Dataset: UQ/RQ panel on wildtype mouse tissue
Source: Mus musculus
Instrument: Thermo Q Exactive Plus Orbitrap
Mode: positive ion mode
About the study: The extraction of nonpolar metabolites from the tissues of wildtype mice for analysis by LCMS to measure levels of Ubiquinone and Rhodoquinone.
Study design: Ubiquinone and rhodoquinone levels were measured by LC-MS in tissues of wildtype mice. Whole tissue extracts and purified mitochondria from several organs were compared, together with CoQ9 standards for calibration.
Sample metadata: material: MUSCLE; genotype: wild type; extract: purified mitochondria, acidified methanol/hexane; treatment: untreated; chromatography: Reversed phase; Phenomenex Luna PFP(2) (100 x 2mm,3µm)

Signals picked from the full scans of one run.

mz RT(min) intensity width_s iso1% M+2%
800.664 4.43 1.3e5 5 - -
802.601 4.43 1.1e5 4 60 -
782.662 4.43 9.6e4 5 50 -
801.655 4.43 6.3e4 2 - -
616.469 4.43 5.5e4 12 - -
647.424 4.44 4.6e6 2 45 -
726.485 4.44 1.0e6 3 46 -
703.410 4.44 5.4e5 2 46 -
710.454 4.44 4.7e5 4 54 21
623.387 4.44 3.8e5 2 41 17
754.512 4.44 1.8e5 4 - -
698.447 4.44 1.3e5 2 - -
822.645 4.44 1.3e5 5 50 -
886.620 4.44 7.4e4 3 - -
686.400 4.44 6.4e4 24 - -
649.405 4.45 3.0e6 3 41 10
694.460 4.45 9.2e5 2 52 -
677.429 4.45 4.6e5 2 - -
671.384 4.45 4.0e5 2 42 -
722.494 4.45 3.0e5 3 - -
612.610 4.45 1.0e5 20 - -
752.510 4.45 9.5e4 7 - -
828.624 4.45 7.5e4 5 - -
817.469 4.45 6.5e4 15 - -
750.508 4.45 6.2e4 2 - -
740.548 4.46 1.0e6 2 51 -
666.429 4.46 3.0e5 4 50 -
723.510 4.46 2.6e5 2 - -
707.441 4.46 1.0e5 2 - -
728.465 4.46 6.2e4 7 - -
958.594 4.49 2.8e5 2 - -
850.252 4.50 6.4e5 2 85 74
639.382 4.50 5.4e5 2 42 -
821.568 4.50 8.7e4 5 - -
744.453 4.50 8.7e4 7 - -
692.609 4.50 5.7e4 7 - -
712.470 4.51 8.0e5 3 52 14
888.641 4.51 7.9e5 3 55 21
738.485 4.51 5.1e5 2 48 -
740.498 4.51 3.3e5 3 - -
721.459 4.51 3.2e5 2 - -
860.609 4.51 3.0e5 2 81 35
717.425 4.51 1.9e5 3 48 -
637.399 4.51 1.6e5 2 - -
766.524 4.51 1.5e5 2 - -
743.440 4.51 1.4e5 2 - -
678.596 4.51 6.2e4 12 64 -
626.567 4.51 5.5e4 7 - -
835.588 4.52 1.4e6 3 66 24
695.448 4.52 3.4e5 3 - -
816.622 4.52 2.3e5 5 58 -
799.650 4.52 1.9e5 3 80 50
749.523 4.52 1.4e5 5 49 -
932.663 4.52 1.3e5 2 67 -
694.618 4.52 1.3e5 6 - -
993.731 4.52 1.1e5 3 56 -
778.622 4.52 1.0e5 2 - -
846.629 4.52 9.7e4 2 - -
971.779 4.52 9.5e4 4 - -
629.560 4.52 8.8e4 4 - -
699.583 4.52 8.0e4 4 - -
852.722 4.52 7.4e4 3 71 -
638.586 4.52 7.0e4 3 - -
731.558 4.52 6.2e4 3 - -
872.644 4.52 6.2e4 3 - -
695.632 4.52 5.7e4 4 - -
830.637 4.53 4.8e6 3 53 23
634.542 4.53 1.1e6 2 - -
686.557 4.53 1.0e6 3 46 -
684.557 4.53 5.4e5 2 62 -
856.652 4.53 4.2e5 4 61 -
691.513 4.53 4.0e5 4 - -
810.679 4.53 3.7e5 4 50 -
806.650 4.53 3.4e5 4 - -
744.566 4.53 3.4e5 4 59 29
858.667 4.53 3.1e5 4 51 -
639.497 4.53 2.9e5 2 - -
603.535 4.53 1.9e5 11 - -
766.656 4.53 1.6e5 5 - -
672.538 4.53 1.6e5 4 - -
757.622 4.53 1.3e5 6 - -
825.667 4.53 1.2e5 6 - -
782.655 4.53 1.2e5 3 - -
828.641 4.53 1.0e5 5 - -
601.531 4.53 9.9e4 4 - -
662.565 4.53 9.4e4 4 - -
911.738 4.53 9.3e4 4 - -
848.634 4.53 9.2e4 7 - -
667.522 4.53 8.9e4 2 - -
756.609 4.53 8.9e4 4 - -
750.661 4.53 8.8e4 7 - -
668.528 4.53 8.2e4 6 - -
732.549 4.53 7.6e4 5 - -
655.457 4.53 7.4e4 4 - -
976.762 4.53 6.6e4 6 - -
909.732 4.53 6.5e4 12 - -
717.552 4.53 6.5e4 14 - -
708.632 4.53 6.1e4 9 - -
607.393 4.54 5.3e6 2 43 10
624.419 4.54 1.9e6 2 44 -
652.450 4.54 1.6e6 2 45 -
643.483 4.54 1.2e6 2 48 -
680.479 4.54 9.5e5 2 47 -
660.542 4.54 8.1e5 3 42 -
700.574 4.54 6.1e5 4 50 -
807.544 4.54 5.2e5 4 - -
936.754 4.54 3.7e5 2 - -
962.777 4.54 3.0e5 2 67 -
758.581 4.54 2.9e5 4 54 -
629.375 4.54 2.8e5 2 44 -
705.525 4.54 2.4e5 5 - -
788.618 4.54 1.7e5 3 - -
760.594 4.54 1.6e5 4 72 -
812.503 4.54 1.5e5 2 54 -
808.682 4.54 1.3e5 4 42 -
706.505 4.54 1.3e5 5 - -
895.732 4.54 1.2e5 2 83 83
826.674 4.54 1.2e5 5 - -
712.583 4.54 1.1e5 5 57 -
734.575 4.54 1.1e5 3 - -
756.615 4.54 1.0e5 4 - -
842.656 4.54 1.0e5 5 - -
910.746 4.54 1.0e5 6 - -
967.722 4.54 1.0e5 2 83 -
740.617 4.54 9.8e4 4 - -
771.615 4.54 9.0e4 6 - -
952.771 4.54 9.0e4 6 - -
943.726 4.54 8.8e4 5 83 68
893.737 4.54 8.3e4 8 - -
645.346 4.54 8.1e4 2 - -
874.627 4.54 8.0e4 6 82 -
887.656 4.54 7.8e4 4 - -
974.745 4.54 7.7e4 4 79 -
869.699 4.54 7.7e4 6 - -
815.661 4.54 7.4e4 6 - -
883.680 4.54 6.8e4 3 - -
727.596 4.54 6.5e4 3 - -
763.529 4.54 6.4e4 6 43 -
970.751 4.54 6.4e4 5 - -
710.626 4.54 6.3e4 6 - -
950.760 4.54 5.9e4 9 - -
913.724 4.54 5.9e4 10 - -
619.348 4.54 5.9e4 3 47 -
900.639 4.54 5.8e4 5 - -
925.735 4.54 5.8e4 6 - -
969.753 4.54 5.7e4 3 - -
868.704 4.54 5.6e4 5 - -
802.598 4.55 1.4e6 2 57 24
631.495 4.55 1.1e6 2 41 10
785.566 4.55 6.3e5 2 - -
714.589 4.55 4.4e5 3 67 35
844.651 4.55 3.5e5 4 63 -
808.558 4.55 3.4e5 2 - -
772.599 4.55 2.9e5 4 - -
605.376 4.55 2.9e5 2 40 -
818.633 4.55 2.7e5 2 50 -
719.540 4.55 1.7e5 4 - -
728.599 4.55 1.5e5 5 - -
706.512 4.55 1.3e5 5 - -
839.645 4.55 1.2e5 7 - -
916.675 4.55 1.1e5 6 87 -
610.622 4.55 1.1e5 4 40 -
840.651 4.55 1.1e5 3 - -
849.604 4.55 1.1e5 4 - -
871.689 4.55 1.0e5 4 - -
898.768 4.55 1.0e5 4 - -
920.746 4.55 9.6e4 5 - -
709.506 4.55 9.5e4 13 - -
960.756 4.55 9.5e4 4 - -
729.613 4.55 8.5e4 7 - -
958.740 4.55 8.2e4 4 - -
885.700 4.55 7.4e4 6 - -
777.543 4.55 7.2e4 4 - -
864.651 4.55 7.0e4 2 - -
775.572 4.55 6.9e4 2 - -
946.754 4.55 6.5e4 5 - -
738.635 4.55 6.1e4 11 - -
973.752 4.55 5.8e4 5 - -
724.637 4.55 5.8e4 9 - -
948.751 4.55 5.8e4 6 - -
978.788 4.55 5.7e4 9 - -
711.439 4.55 5.5e4 2 - -
768.576 4.56 9.5e5 2 50 -
641.471 4.56 6.9e5 2 - -
664.459 4.56 4.5e5 6 - -
796.611 4.56 3.3e5 2 - -
780.658 4.56 7.4e4 4 - -
622.578 4.56 6.8e4 12 - -
679.450 4.57 8.3e5 3 - -
696.476 4.57 7.7e5 3 44 -
623.388 4.57 4.4e5 3 - -
706.623 4.57 1.2e5 5 42 -
718.547 4.57 6.3e4 6 - -
724.509 4.58 5.1e5 3 50 -
621.408 4.58 2.8e5 4 50 -
701.425 4.58 1.4e5 3 - -
638.434 4.58 1.1e5 3 43 -
791.559 4.58 1.0e5 6 - -
628.490 4.58 8.3e4 5 - -
928.556 4.58 8.0e4 2 - -
